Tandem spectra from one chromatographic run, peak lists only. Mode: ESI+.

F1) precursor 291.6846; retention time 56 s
VERY STRONG [> 50 %]: 129.102. STRONG [15–50 %]: 70.067 84.083 86.098 116.072 123.043 198.125 226.118 239.151 240.134. MEDIUM [4–15 %]: 115.087 130.105 147.045 160.075.

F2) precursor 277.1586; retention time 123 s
VERY STRONG [> 50 %]: 110.072. MEDIUM [4–15 %]: 86.098 93.045 95.062 111.073 143.118 166.061 207.088 251.150 252.110 253.094. WEAK [≤ 4 %]: 138.067 165.078 235.081.

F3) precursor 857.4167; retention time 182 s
VERY STRONG [> 50 %]: 354.178 469.240 857.416. STRONG [15–50 %]: 226.119 389.183 452.213 470.244 486.235 597.269 725.327 742.351 839.404 840.408. MEDIUM [4–15 %]: 614.295.

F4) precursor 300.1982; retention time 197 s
VERY STRONG [> 50 %]: 253.166. STRONG [15–50 %]: 70.068 86.097 116.072 185.102 211.087 270.199 283.109. MEDIUM [4–15 %]: 115.087 185.073 211.144 213.136 239.082 254.171.

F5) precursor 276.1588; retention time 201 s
VERY STRONG [> 50 %]: 131.131 157.109 235.077 247.076 263.071 265.086. STRONG [15–50 %]: 114.103 120.080 171.044 191.087 207.081 219.081 237.092 264.072.

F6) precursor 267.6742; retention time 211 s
VERY STRONG [> 50 %]: 120.081. STRONG [15–50 %]: 103.055. MEDIUM [4–15 %]: 112.088 121.085 158.092 175.119 185.103 239.150. WEAK [≤ 4 %]: 70.068 72.083 91.057 115.088 116.072 229.157.

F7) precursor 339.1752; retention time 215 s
VERY STRONG [> 50 %]: 263.071 265.086 291.065. STRONG [15–50 %]: 116.069 131.128 157.109 168.076 186.087 219.083 235.076 237.089 247.075 257.163 266.094.

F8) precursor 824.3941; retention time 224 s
VERY STRONG [> 50 %]: 226.120 354.178 709.330. STRONG [15–50 %]: 243.147 262.155 337.152 373.188 452.215 469.242 470.243 501.247 581.272 598.298 710.335.

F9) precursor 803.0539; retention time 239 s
VERY STRONG [> 50 %]: 173.128 177.054 313.074 343.082 367.083 409.091 427.103 445.114. STRONG [15–50 %]: 86.097 226.119 233.129 354.180 397.094 469.242.

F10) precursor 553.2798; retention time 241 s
VERY STRONG [> 50 %]: 265.085 291.067. STRONG [15–50 %]: 213.122 405.144. MEDIUM [4–15 %]: 86.100 116.072 227.176 237.093 247.079 266.094 292.072 379.164 422.177 493.244.

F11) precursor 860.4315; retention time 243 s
VERY STRONG [> 50 %]: 360.192 501.246 860.435. STRONG [15–50 %]: 226.122 263.138 354.178 361.194 390.215. MEDIUM [4–15 %]: 217.132 245.130 373.187 473.252 502.250 598.304.

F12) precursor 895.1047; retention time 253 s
VERY STRONG [> 50 %]: 173.129. STRONG [15–50 %]: 201.124 233.130 261.125 344.161 362.172 828.065 828.398 828.734 895.105. MEDIUM [4–15 %]: 86.098 174.132 187.145 829.065.

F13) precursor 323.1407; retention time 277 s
VERY STRONG [> 50 %]: 131.050. STRONG [15–50 %]: 146.059 158.061. MEDIUM [4–15 %]: 103.055 130.064 132.054. WEAK [≤ 4 %]: 147.063 175.088.

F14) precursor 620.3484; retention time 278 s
VERY STRONG [> 50 %]: 540.008. STRONG [15–50 %]: 393.972 455.989 475.994 477.990 558.018. MEDIUM [4–15 %]: 245.130 289.943 331.955 351.960 413.978 415.974 457.987 541.010.

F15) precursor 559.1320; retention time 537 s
VERY STRONG [> 50 %]: 559.132. MEDIUM [4–15 %]: 223.061 300.062 301.068 357.071.

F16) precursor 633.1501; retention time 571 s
VERY STRONG [> 50 %]: 633.149. MEDIUM [4–15 %]: 223.064 224.067 225.044 287.009 299.062 300.062 301.064 355.073 356.070 357.070 358.061 371.101 374.102.

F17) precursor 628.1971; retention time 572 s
VERY STRONG [> 50 %]: 223.064 299.062 355.070. STRONG [15–50 %]: 225.043 285.008 300.065 356.072 357.069 359.029 371.103. MEDIUM [4–15 %]: 281.051 286.011 301.061 429.090.

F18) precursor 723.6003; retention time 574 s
VERY STRONG [> 50 %]: 723.602.

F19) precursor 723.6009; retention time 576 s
VERY STRONG [> 50 %]: 723.602.

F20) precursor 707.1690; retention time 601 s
VERY STRONG [> 50 %]: 707.170. MEDIUM [4–15 %]: 299.064 300.062 301.061 355.070 356.076 357.067. WEAK [≤ 4 %]: 223.065 224.065 225.044 287.004 361.029 371.104 373.099.

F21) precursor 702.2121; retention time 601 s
VERY STRONG [> 50 %]: 299.063 355.069. STRONG [15–50 %]: 223.065 225.044 285.012 300.064 341.019 356.073 357.068 359.029 371.102 429.094. MEDIUM [4–15 %]: 281.050 360.029.

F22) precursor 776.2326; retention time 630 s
VERY STRONG [> 50 %]: 355.070. STRONG [15–50 %]: 223.065 285.010 299.061 356.069 357.067 359.029 371.103 429.088. MEDIUM [4–15 %]: 225.047 300.063 341.022 360.031 373.085.

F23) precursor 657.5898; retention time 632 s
VERY STRONG [> 50 %]: 358.311 384.326. STRONG [15–50 %]: 359.316 375.339 385.328 401.354 639.583. MEDIUM [4–15 %]: 105.068 131.082 145.100 355.298 376.343 402.356 640.592.

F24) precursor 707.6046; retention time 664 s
VERY STRONG [> 50 %]: 707.607. WEAK [≤ 4 %]: 705.593.

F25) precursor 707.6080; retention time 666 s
VERY STRONG [> 50 %]: 707.605. MEDIUM [4–15 %]: 705.592.

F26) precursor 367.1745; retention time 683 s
VERY STRONG [> 50 %]: 237.109 365.200.

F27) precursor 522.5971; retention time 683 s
VERY STRONG [> 50 %]: 522.599. WEAK [≤ 4 %]: 519.360.

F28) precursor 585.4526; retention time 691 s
VERY STRONG [> 50 %]: 585.450. WEAK [≤ 4 %]: 197.078 558.013.

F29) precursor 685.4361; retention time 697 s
VERY STRONG [> 50 %]: 685.436. WEAK [≤ 4 %]: 683.440.

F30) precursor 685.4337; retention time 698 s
VERY STRONG [> 50 %]: 685.436. MEDIUM [4–15 %]: 683.437.

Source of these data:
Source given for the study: food metagenome
MS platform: maXis
This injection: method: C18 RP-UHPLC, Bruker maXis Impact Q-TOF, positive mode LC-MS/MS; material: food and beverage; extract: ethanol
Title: Global Foodomics dataset 3500
MassIVE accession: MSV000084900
